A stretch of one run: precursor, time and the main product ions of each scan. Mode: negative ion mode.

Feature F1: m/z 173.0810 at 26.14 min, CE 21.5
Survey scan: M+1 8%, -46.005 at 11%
peak_mz: [59.0123,70.9203,99.0070,99.9237,100.8634,111.0802,116.9271,127.1119,129.0543,129.0901,129.8781,155.0691,155.8860,173.0810]
rel_int: [0.062,0.127,0.024,0.025,0.022,0.541,0.030,0.040,0.059,0.055,0.082,0.026,0.030,1.000]

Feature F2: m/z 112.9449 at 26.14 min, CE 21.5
peak_mz: [68.9942]
rel_int: [1.000]

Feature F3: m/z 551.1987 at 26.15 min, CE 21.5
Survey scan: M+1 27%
peak_mz: [68.9942,112.9842]
rel_int: [0.093,1.000]

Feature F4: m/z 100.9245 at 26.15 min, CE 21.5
peak_mz: [99.9243,100.9246,100.9322,100.9444]
rel_int: [0.325,0.434,1.000,0.218]

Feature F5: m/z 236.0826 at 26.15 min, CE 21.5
peak_mz: [83.8866,87.9240,91.9298,103.9188,107.9248,145.9297,174.0083,176.0243,178.0397,190.9277,194.0338,203.9404,204.9396,236.0838]
rel_int: [0.072,0.095,0.254,0.427,0.085,0.120,0.365,0.932,1.000,0.137,0.095,0.187,0.218,0.265]

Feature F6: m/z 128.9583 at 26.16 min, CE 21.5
peak_mz: [71.0131,85.0282,101.0230]
rel_int: [0.208,1.000,0.246]

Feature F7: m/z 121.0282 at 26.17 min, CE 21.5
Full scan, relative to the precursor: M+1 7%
peak_mz: [76.0183,94.0283,114.8987,121.0282]
rel_int: [0.019,0.039,0.020,1.000]

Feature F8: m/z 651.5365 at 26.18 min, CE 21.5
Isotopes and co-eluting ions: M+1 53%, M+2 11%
peak_mz: [71.0061,71.0103,111.0231,222.8616,222.8846,397.8941,485.0687,507.7396,651.5364]
rel_int: [0.101,0.044,0.029,0.030,0.029,0.031,0.039,0.035,1.000]

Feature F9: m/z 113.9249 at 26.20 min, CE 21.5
peak_mz: [59.0487,68.9942,69.9976,97.9297,113.9249]
rel_int: [0.045,1.000,0.926,0.039,0.405]

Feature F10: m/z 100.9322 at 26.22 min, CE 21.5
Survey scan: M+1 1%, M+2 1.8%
peak_mz: [65.9059,100.9322]
rel_int: [0.010,1.000]

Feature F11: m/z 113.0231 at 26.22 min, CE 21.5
peak_mz: [68.9942]
rel_int: [1.000]

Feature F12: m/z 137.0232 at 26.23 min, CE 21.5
peak_mz: [74.0341,93.0330,93.0445,108.0201,137.0234]
rel_int: [0.088,0.863,0.133,0.296,1.000]

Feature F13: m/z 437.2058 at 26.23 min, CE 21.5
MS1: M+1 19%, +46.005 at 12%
peak_mz: [61.0500,68.9943,112.9842,127.1521,131.8401,181.1048,190.8443,241.0613,277.7360,312.0302,340.4237,361.1668,421.4127]
rel_int: [0.043,0.074,1.000,0.058,0.048,0.045,0.048,0.042,0.040,0.049,0.043,0.055,0.045]

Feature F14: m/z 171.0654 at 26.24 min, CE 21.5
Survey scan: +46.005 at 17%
peak_mz: [83.0485,99.0801,109.0642,111.0801,112.9842,118.9976,127.0753,127.1118,171.0656]
rel_int: [0.097,0.093,0.174,0.120,0.108,0.076,1.000,0.116,0.590]

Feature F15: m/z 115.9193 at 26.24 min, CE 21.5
peak_mz: [99.9243,115.9193]
rel_int: [0.128,1.000]

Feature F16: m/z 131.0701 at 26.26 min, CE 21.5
peak_mz: [69.9204,69.9247,85.0643,85.9269,87.0437,99.9243,113.0228,113.9248,114.0902,131.0700]
rel_int: [0.645,0.604,0.364,0.100,1.000,0.295,0.189,0.594,0.105,0.437]

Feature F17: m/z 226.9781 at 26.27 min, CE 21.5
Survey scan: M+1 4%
peak_mz: [68.9943,112.9842]
rel_int: [0.078,1.000]

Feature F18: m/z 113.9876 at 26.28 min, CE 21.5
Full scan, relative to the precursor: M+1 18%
peak_mz: [59.0488,68.9943,69.9976,97.9299,113.9878]
rel_int: [0.041,1.000,0.889,0.070,0.209]

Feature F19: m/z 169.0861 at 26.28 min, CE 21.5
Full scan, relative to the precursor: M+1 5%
peak_mz: [71.0488,83.0484,97.0641,123.0801,125.0598,125.0958,126.0996,134.8647,169.0859]
rel_int: [0.043,0.033,0.073,0.051,0.060,1.000,0.033,0.038,0.430]

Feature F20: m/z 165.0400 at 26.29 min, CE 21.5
peak_mz: [70.9768,93.0329,96.9586,99.9283,121.0282,121.0647,122.0241,134.1314,149.0084,165.0409]
rel_int: [0.034,0.041,0.045,0.034,0.330,0.061,0.044,0.035,1.000,0.619]

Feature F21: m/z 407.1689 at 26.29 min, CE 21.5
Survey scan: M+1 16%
peak_mz: [50.0102,56.9214,81.9328,112.9842,114.0227,119.0751,131.8260,290.7085,297.7919,314.2180]
rel_int: [0.042,0.045,0.044,1.000,0.045,0.041,0.042,0.047,0.042,0.051]

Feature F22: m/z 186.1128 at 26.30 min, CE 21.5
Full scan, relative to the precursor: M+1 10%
peak_mz: [57.9742,71.0752,99.9240,115.9190,116.9268,125.0959,139.8871,141.9042,142.8970,158.8920,177.1552,186.1126]
rel_int: [0.020,0.089,0.028,0.017,0.016,0.536,0.022,0.027,0.112,0.206,0.018,1.000]

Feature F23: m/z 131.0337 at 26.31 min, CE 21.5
peak_mz: [59.0123,85.0645,87.0437,99.9241,113.9247,131.0337]
rel_int: [0.167,0.403,1.000,0.229,0.678,0.662]

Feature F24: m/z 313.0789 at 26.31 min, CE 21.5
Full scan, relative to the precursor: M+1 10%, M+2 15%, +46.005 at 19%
peak_mz: [75.0073,91.0206,163.8395,210.1472,255.2326,297.0481]
rel_int: [0.911,1.000,0.061,0.036,0.138,0.103]

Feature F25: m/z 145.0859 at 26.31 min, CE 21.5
peak_mz: [83.0487,99.0799,99.9242,100.9322,101.0595,101.9322,115.9194,116.9194,116.9272,145.0857]
rel_int: [0.158,0.088,0.039,0.334,0.177,0.039,1.000,0.108,0.061,0.116]

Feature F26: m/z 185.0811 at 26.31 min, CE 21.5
peak_mz: [64.0176,70.9895,80.0483,97.0645,123.0800,125.0956,138.8894,139.8885,140.8988,141.0907,141.9036,156.8937,167.0704,185.0812]
rel_int: [0.044,0.273,0.059,0.063,0.073,0.229,0.109,0.076,0.786,0.805,0.068,1.000,0.053,0.580]

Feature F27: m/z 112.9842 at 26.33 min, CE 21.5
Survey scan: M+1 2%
peak_mz: [68.9942,112.9842]
rel_int: [1.000,0.085]

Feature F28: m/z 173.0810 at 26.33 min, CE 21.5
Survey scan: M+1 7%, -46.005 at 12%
peak_mz: [59.0122,70.9194,77.8929,99.9244,111.0802,112.0836,112.9837,116.9269,127.1115,129.0542,129.0908,129.8780,145.0340,154.9458,156.8937,173.0810]
rel_int: [0.067,0.145,0.022,0.037,0.554,0.038,0.023,0.029,0.033,0.040,0.054,0.157,0.026,0.031,0.037,1.000]

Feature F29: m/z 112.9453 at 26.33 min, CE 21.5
peak_mz: [68.9942]
rel_int: [1.000]

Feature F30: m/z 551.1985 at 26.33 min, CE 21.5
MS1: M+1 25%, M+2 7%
peak_mz: [68.9942,112.9842]
rel_int: [0.095,1.000]

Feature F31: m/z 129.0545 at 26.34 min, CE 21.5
peak_mz: [61.9865,85.0279,99.9243,101.0233,129.0546]
rel_int: [0.191,1.000,0.259,0.247,0.405]

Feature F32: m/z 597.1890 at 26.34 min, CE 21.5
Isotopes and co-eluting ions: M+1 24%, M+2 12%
peak_mz: [100.9322,112.9842,115.9194,158.9745,322.7277]
rel_int: [0.219,0.130,0.473,1.000,0.041]

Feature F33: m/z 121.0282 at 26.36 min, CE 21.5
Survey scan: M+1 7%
peak_mz: [70.1620,81.1330,94.0285,121.0282]
rel_int: [0.165,0.019,0.053,1.000]

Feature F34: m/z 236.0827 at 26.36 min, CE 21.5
peak_mz: [69.9774,69.9818,87.9239,91.9299,103.9188,106.9425,107.9246,112.9840,145.9302,174.0091,176.0238,178.0402,190.9286,196.0652,203.8644,203.9005,203.9406,204.9400,236.0828]
rel_int: [0.326,0.429,0.087,0.211,0.402,0.089,0.147,0.137,0.170,0.224,0.568,1.000,0.171,0.070,0.096,0.073,0.165,0.250,0.292]

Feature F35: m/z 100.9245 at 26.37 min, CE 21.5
peak_mz: [99.9243,100.9246,100.9322,100.9444]
rel_int: [0.349,0.442,1.000,0.197]

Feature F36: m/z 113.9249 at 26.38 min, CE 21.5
peak_mz: [59.0486,68.9942,69.9976,97.9298,113.9248]
rel_int: [0.044,1.000,0.939,0.044,0.369]

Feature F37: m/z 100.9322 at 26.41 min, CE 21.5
peak_mz: [59.0050,100.9322]
rel_int: [0.011,1.000]

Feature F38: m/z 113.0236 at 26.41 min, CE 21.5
peak_mz: [68.9942]
rel_int: [1.000]

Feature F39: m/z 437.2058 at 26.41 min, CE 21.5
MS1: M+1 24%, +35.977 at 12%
peak_mz: [64.9003,68.9942,112.9843]
rel_int: [0.034,0.097,1.000]

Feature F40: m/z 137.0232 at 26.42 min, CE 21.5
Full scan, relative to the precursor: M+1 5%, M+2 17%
peak_mz: [93.0331,108.0203,137.0232]
rel_int: [0.970,0.142,1.000]

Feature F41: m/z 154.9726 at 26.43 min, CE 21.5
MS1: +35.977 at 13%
peak_mz: [58.9901,60.9856,68.9943,110.9828,111.0439,111.0797,112.9842]
rel_int: [0.134,0.285,0.188,0.037,0.067,0.055,1.000]

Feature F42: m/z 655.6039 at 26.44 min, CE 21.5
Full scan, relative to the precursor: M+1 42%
peak_mz: [70.4254,72.8423,72.8468,611.6133,655.6038]
rel_int: [0.017,0.011,0.055,0.061,1.000]

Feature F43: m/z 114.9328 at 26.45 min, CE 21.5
peak_mz: [59.0487,68.9942,71.0486,88.9424,97.9298,99.9243,114.9328]
rel_int: [0.046,0.701,0.043,0.033,0.106,0.516,1.000]

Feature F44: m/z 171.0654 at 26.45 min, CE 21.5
peak_mz: [74.9603,76.9558,112.9842,126.8793,127.0753,127.1113,171.0652]
rel_int: [0.214,0.241,0.449,0.089,1.000,0.127,0.561]

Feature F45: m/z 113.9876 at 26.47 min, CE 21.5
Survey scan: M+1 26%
peak_mz: [57.0331,59.0487,68.9942,69.9976,97.9299,113.9876]
rel_int: [0.035,0.050,1.000,0.795,0.047,0.210]

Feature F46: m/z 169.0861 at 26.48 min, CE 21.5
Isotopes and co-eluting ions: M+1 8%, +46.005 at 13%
peak_mz: [56.0547,71.0119,71.0487,97.0646,120.9695,125.0595,125.0958,128.8703,134.8645,150.9867,169.0862]
rel_int: [0.035,0.031,0.128,0.056,0.032,0.071,1.000,0.037,0.050,0.039,0.448]

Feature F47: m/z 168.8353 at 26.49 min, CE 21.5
peak_mz: [69.9576,69.9619,71.0488,83.0486,97.0645,125.0594,125.0957,128.8700,168.8353]
rel_int: [0.106,0.066,0.039,0.028,0.025,0.027,0.561,0.020,1.000]

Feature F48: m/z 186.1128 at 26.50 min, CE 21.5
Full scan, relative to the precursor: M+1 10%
peak_mz: [51.0451,97.9137,99.9239,125.0959,127.8879,139.8881,141.8943,141.9039,142.0941,142.1219,142.8970,158.8920,169.0852,186.1126]
rel_int: [0.018,0.040,0.021,0.586,0.091,0.128,0.018,0.104,0.024,0.020,0.294,0.425,0.021,1.000]

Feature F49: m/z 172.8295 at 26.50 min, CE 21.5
peak_mz: [59.0123,78.9532,111.0801,112.9843,127.1114,128.8790,129.0537,129.0905,129.8780,155.8852,172.8298]
rel_int: [0.044,0.017,0.355,0.054,0.025,0.016,0.018,0.023,0.262,0.015,1.000]

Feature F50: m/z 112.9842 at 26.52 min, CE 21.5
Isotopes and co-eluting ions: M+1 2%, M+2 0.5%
peak_mz: [68.9942,69.0447,112.9842]
rel_int: [1.000,0.058,0.104]

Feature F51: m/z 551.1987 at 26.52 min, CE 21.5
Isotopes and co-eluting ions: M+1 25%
peak_mz: [68.9942,112.9842]
rel_int: [0.112,1.000]

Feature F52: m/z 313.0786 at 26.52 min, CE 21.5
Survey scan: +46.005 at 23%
peak_mz: [70.9388,75.0072,91.0206,163.8392,255.2331,297.0477]
rel_int: [0.050,0.214,1.000,0.053,0.038,0.071]

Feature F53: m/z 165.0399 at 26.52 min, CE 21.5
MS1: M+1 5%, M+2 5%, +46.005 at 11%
peak_mz: [121.0281,121.0646,149.0085,150.0091,165.0402]
rel_int: [0.119,0.039,1.000,0.036,0.791]

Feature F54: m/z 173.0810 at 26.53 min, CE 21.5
peak_mz: [59.0121,66.0246,71.0127,78.9530,99.9244,111.0802,112.0834,112.9842,116.9272,127.1117,128.8798,129.0548,129.0911,129.8779,132.9163,154.9476,156.8939,173.0809]
rel_int: [0.075,0.029,0.037,0.067,0.049,0.523,0.037,0.072,0.057,0.029,0.047,0.044,0.057,0.773,0.030,0.028,0.043,1.000]

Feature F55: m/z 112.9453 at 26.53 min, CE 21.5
peak_mz: [68.9942]
rel_int: [1.000]

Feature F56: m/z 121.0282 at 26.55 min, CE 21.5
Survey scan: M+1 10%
peak_mz: [69.9760,69.9803,94.0282,121.0282]
rel_int: [0.095,0.135,0.041,1.000]

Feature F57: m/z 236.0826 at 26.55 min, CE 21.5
peak_mz: [51.9274,87.9238,91.9300,103.9190,107.9249,112.9845,145.9301,146.9374,174.0091,176.0243,178.0401,190.9278,203.8642,203.9397,204.8981,204.9397,236.0834]
rel_int: [0.072,0.107,0.163,0.404,0.118,0.130,0.167,0.103,0.278,0.798,1.000,0.148,0.106,0.096,0.078,0.163,0.336]

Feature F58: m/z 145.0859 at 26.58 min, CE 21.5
peak_mz: [83.0488,99.0800,99.9243,100.9322,101.0593,101.9322,115.9193,116.9196,116.9268,145.0858]
rel_int: [0.159,0.083,0.052,0.444,0.161,0.046,1.000,0.119,0.046,0.138]

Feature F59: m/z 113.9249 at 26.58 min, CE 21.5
peak_mz: [59.0488,68.9943,69.9976,97.9298,113.9249]
rel_int: [0.049,1.000,0.881,0.032,0.397]

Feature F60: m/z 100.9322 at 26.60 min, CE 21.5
peak_mz: [73.0282,75.9227,100.9322]
rel_int: [0.014,0.014,1.000]

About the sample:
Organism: Solanum lycopersicum
MS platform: Thermo Q Exactive Plus Orbitrap
Sample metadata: treatment: hypoxia (48 h waterlogging); strain: Moneymaker; material: roots; extract: isopropanol/chloroform/methanol lipid extraction; method: C30 reversed phase, negative mode; chromatography: Reversed phase; Thermo Accucore C30 (150 x 2.1mm,2.6um)
Data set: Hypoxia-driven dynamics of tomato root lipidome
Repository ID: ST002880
